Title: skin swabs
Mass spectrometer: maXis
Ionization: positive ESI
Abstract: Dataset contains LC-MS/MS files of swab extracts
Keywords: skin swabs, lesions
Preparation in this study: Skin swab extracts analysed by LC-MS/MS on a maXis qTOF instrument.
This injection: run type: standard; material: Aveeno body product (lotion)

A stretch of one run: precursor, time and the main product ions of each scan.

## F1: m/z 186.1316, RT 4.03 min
186.1299 999
127.0935 701
163.1124 369
164.1189 322
145.1015 282
145.1236 250
135.0878 214
181.1266 174
89.0436 171
126.9672 142
127.0764 121
128.9401 111

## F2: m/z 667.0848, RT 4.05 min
622.0224 999
623.0395 243
558.0229 186
663.7648 163
89.0633 156
477.9901 120
539.1161 115
177.1156 92
514.8087 91
274.9239 88
189.0414 82
620.2119 79
652.5848 79
331.9564 76
290.9224 75
427.9249 75
572.2948 70
327.1972 62

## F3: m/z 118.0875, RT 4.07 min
118.0882 999
108.9632 200
110.0099 130

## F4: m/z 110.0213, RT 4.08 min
89.5067 999
87.0022 236
90.5083 199
99.9498 113
98.5092 46

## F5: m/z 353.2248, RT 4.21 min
281.1039 999
169.8855 881
242.8747 815
235.1642 775
202.0351 552
253.9853 513

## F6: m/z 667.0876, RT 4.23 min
622.0289 999
366.7950 210
229.1078 193
378.9742 182
306.7836 152
293.0812 148
623.0529 146
580.8374 144
435.9305 140
530.3735 140
309.9427 138
413.9880 135
621.9786 135
289.0894 133
417.9735 129
495.9968 127
433.9220 125
353.8268 123

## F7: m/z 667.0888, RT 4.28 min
622.0236 999
476.0031 243
539.9935 227
623.0301 194
393.9607 155
187.9668 136
391.8314 134
405.9926 128
501.1749 126
552.6449 126
561.0420 115
228.9136 113
652.0021 113
321.1870 111
456.9933 109
133.0934 101
648.9131 101
459.9689 95

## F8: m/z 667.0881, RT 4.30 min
622.0277 999
623.0305 134
228.1125 124
250.9593 113
270.0033 110
271.9245 106
537.1938 98
274.9344 95
460.9908 90
157.0078 80
393.9778 77
455.9846 68
416.9343 61
645.9517 61
533.3533 60
541.9305 55
332.7749 48
178.8876 26

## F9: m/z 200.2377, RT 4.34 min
200.2379 999
122.0358 184
101.9882 120
176.9716 89
195.0165 82
159.9722 79
135.9765 65

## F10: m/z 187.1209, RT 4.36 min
187.1230 999
145.1198 228
158.1172 208
98.0630 206
158.0815 186
120.0522 184
163.1163 182
97.9686 180
145.1018 160
116.0668 143
111.9839 141
163.9426 117
133.9703 59
84.9728 41

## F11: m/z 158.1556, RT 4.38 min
158.1567 999
102.0962 161
141.0882 144

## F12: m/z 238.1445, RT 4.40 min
178.1279 999
179.1290 814
109.0679 568
177.0951 503
213.9207 371
123.0788 293

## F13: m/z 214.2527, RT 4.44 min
214.2522 999
141.0005 230
155.1454 117

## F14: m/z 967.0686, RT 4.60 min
922.0105 999
922.9991 256
789.9900 198
454.9281 105
655.9774 105
301.1335 100
247.9295 98
521.8375 87
392.0005 86
328.0011 82
903.3231 81
228.1128 79
297.9697 76
924.0289 73
927.2795 73
228.1452 72
478.9778 71
622.6931 70

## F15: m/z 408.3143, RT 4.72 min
310.3432 999
105.0529 549
215.1278 323
360.1880 259
245.0728 238
374.9263 200
311.3451 197
296.7946 191
387.2345 135
376.9479 71

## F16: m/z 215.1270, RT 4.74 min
105.0526 999
131.9317 149

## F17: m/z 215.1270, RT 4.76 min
105.0552 999
208.0357 236

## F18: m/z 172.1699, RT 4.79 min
172.1671 999
131.9327 213
90.9055 160
125.9603 157
132.0057 129
125.1339 114
155.1063 112
88.0743 97

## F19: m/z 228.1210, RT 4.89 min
228.1239 999
145.9264 80
186.9521 71
200.9984 66
114.9739 58
186.8291 37

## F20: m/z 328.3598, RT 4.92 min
326.3403 999
286.2809 548
287.1357 520
293.1783 472
326.0779 430
287.1666 375
245.0441 354
307.1166 354
303.2885 347
159.9303 125

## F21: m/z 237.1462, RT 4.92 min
237.1448 999
237.0494 298

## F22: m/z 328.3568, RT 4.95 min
328.3523 999
310.3079 434
141.1241 211
265.1530 203
299.8513 185
270.3087 139
311.3151 139
224.9820 113
311.7875 38

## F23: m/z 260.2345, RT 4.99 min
260.2389 999
259.2325 303
259.1660 131

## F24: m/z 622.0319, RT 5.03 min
622.0267 999
558.0159 148
287.9495 77
393.9690 77
475.9866 76
289.9452 74
329.9556 69
455.9898 60
338.1101 57
528.7390 57
309.9613 55
298.0722 53
281.8744 52
337.8260 52
291.9500 50
379.0087 48
230.9335 45
598.0753 45

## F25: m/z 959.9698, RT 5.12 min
228.1270 999
327.1897 486
312.9573 394
883.8210 367
922.4899 348
761.8557 339
439.1698 321
828.8204 307
283.1703 298
588.3151 298
908.9830 298
477.9706 280
527.2921 280
781.1274 257
587.3188 243
828.9930 243
434.2972 225
451.2289 225

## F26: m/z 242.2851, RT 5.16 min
242.2839 999
113.1352 100
201.1859 66
115.9592 64
226.1816 62
153.9928 60
196.0989 60
143.9970 60
196.1462 57
137.9617 41
230.1187 41

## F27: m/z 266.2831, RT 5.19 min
266.2813 999
184.8317 168
225.1468 83
167.8747 58
99.8575 20

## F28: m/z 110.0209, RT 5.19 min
77.9988 999
110.0194 543
87.0018 228

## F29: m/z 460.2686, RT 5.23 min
415.2098 999
460.2697 845
119.0884 577
416.2085 260
135.0802 234
281.1379 175
136.0815 127
107.0890 79
415.1594 68
129.0587 64
103.0562 56
127.0448 41
133.0613 41
263.1291 38
99.0442 38
295.1227 37
277.1115 34
385.9167 32

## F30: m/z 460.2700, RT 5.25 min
415.2094 999
119.0856 964
460.2694 637
135.0817 266
416.2216 190
129.0548 137
281.1421 120
120.0896 87
232.1006 83
282.1544 82
441.2286 80
111.0454 79
397.2136 66
132.9939 63
417.2117 61
319.8363 59
184.8919 56
259.0144 52

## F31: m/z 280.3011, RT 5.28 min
280.3015 999
149.0267 324
124.1218 266
159.9660 235
263.2096 229

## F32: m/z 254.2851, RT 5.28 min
254.2838 999
207.1804 34
199.0984 33
207.0795 33
229.9910 32
204.2237 10

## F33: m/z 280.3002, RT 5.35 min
280.3011 999
97.1034 138
226.9327 136
109.0991 121
223.0264 106
278.2774 97
238.9077 92
250.1412 92
152.9465 87
82.9438 84
220.9968 71
238.2894 41

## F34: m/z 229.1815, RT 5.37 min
169.1251 999
187.1295 678
170.1245 437
162.1139 397
145.9276 343
162.8824 250
176.9628 241

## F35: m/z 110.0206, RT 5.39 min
110.0219 999
91.0120 320
98.0160 247
99.9451 200

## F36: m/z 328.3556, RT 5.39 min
328.3575 999
326.3414 288
245.8225 58
208.8795 57
324.6710 45
186.1156 34
176.9723 23
325.0806 19
291.2017 14

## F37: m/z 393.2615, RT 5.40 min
393.2575 999
351.8669 143
310.8141 112
373.8009 101
326.1393 90
351.0918 87
333.2010 76
108.8919 28
169.8366 28

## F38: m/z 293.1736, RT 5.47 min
291.2874 999
251.1163 878
289.0186 768
210.8307 670
233.1697 609
175.9170 232
128.9193 219

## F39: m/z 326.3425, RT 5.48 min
326.3402 999
309.2271 82
229.9969 78
275.0808 67
109.1008 58
273.0707 55
267.2745 46
288.9016 43
308.1409 40
323.9166 34
123.1167 30
266.1015 29
284.0334 10

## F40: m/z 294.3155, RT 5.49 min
294.3155 999
275.1156 89
218.0440 72
174.0887 37

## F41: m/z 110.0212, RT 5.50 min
110.0207 999
99.0121 596
87.0072 229

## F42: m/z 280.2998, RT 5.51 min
280.2999 999
95.0864 71
193.1989 66
142.0167 62
140.0690 55
199.9972 55
135.0968 53
80.9513 51
201.0024 51
185.1521 48
147.1076 47
135.0732 38
272.2633 14

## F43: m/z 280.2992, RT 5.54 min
280.2979 999
226.1963 185
139.1484 160
149.0149 157
219.0944 130
249.2743 121
192.1747 118
170.0692 94
262.0948 41
169.9021 39
245.2190 30

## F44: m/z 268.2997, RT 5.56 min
268.2993 999
221.1927 160
99.1106 136
219.0622 128
139.0398 104
172.9547 92
251.2027 81
227.0793 43

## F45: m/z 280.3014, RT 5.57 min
280.2993 999
249.2590 246
250.1745 149
153.1270 141
262.1337 127
244.0786 122
191.1003 118
219.1042 115
234.8486 113
142.0215 108
113.0225 93
196.8622 75

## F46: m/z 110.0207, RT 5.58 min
110.0190 999
89.5077 432
90.0112 175
83.0016 134

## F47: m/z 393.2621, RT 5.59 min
393.2632 999
226.9291 103
137.1266 68
259.8729 59
300.0289 22
274.8560 17
113.1075 16
206.8109 16

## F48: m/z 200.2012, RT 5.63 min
200.1996 999
136.1462 39

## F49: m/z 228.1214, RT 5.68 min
186.9557 999
169.1257 782
187.1418 666
211.2029 441
169.0833 133

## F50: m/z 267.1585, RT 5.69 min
267.1566 999
208.0928 158
214.8275 147
200.8977 117
265.1761 80

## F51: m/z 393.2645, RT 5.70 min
393.2641 999
373.1473 135
144.8622 46
354.2115 26

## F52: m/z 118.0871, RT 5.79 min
118.0873 999
88.0084 120
96.0117 92

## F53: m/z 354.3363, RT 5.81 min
354.3376 999
228.1213 290
331.2947 174
152.9561 110
166.1645 99
226.1037 99
331.0284 93
331.3477 93
260.9448 90
300.0427 88
332.3050 83
307.1221 79
336.3206 73
129.0766 68
225.9897 67
261.2209 57
275.2309 57
186.9529 44

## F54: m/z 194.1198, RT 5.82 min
194.1198 999
157.0150 248
152.9716 198
153.9481 166
153.9328 157
165.1108 145
128.9893 91

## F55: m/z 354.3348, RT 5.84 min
101.0337 999
295.2340 736
214.1346 692
143.0887 666
221.1624 640
311.0219 613
295.2004 596
182.0037 579
115.9758 508
348.7994 482
335.3232 456
336.3263 429
352.3714 429
163.9914 420
309.8882 289

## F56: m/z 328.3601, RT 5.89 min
328.3575 999
326.3332 197
80.9813 103
268.1404 96
266.8752 79
248.0928 74
266.2180 59
197.9783 56
197.0791 52
80.9490 21

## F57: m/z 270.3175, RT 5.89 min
270.3167 999
141.9647 60
165.9823 60
118.0027 57
226.2214 49
205.1952 38
251.0282 38
243.1916 15
195.2044 13

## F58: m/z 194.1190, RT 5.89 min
194.1206 999
109.0656 201
136.0527 176
138.9767 163

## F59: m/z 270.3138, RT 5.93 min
229.8975 999
268.2911 861
97.0987 515
255.1650 307
233.9115 177
233.2601 138

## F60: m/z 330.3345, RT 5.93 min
330.3353 999
328.3570 363
136.1094 311
204.9706 145
174.9368 143
206.7965 132
287.8788 130
91.0469 124
306.0516 116
83.0871 111
328.3257 93
258.0715 88
217.1938 73
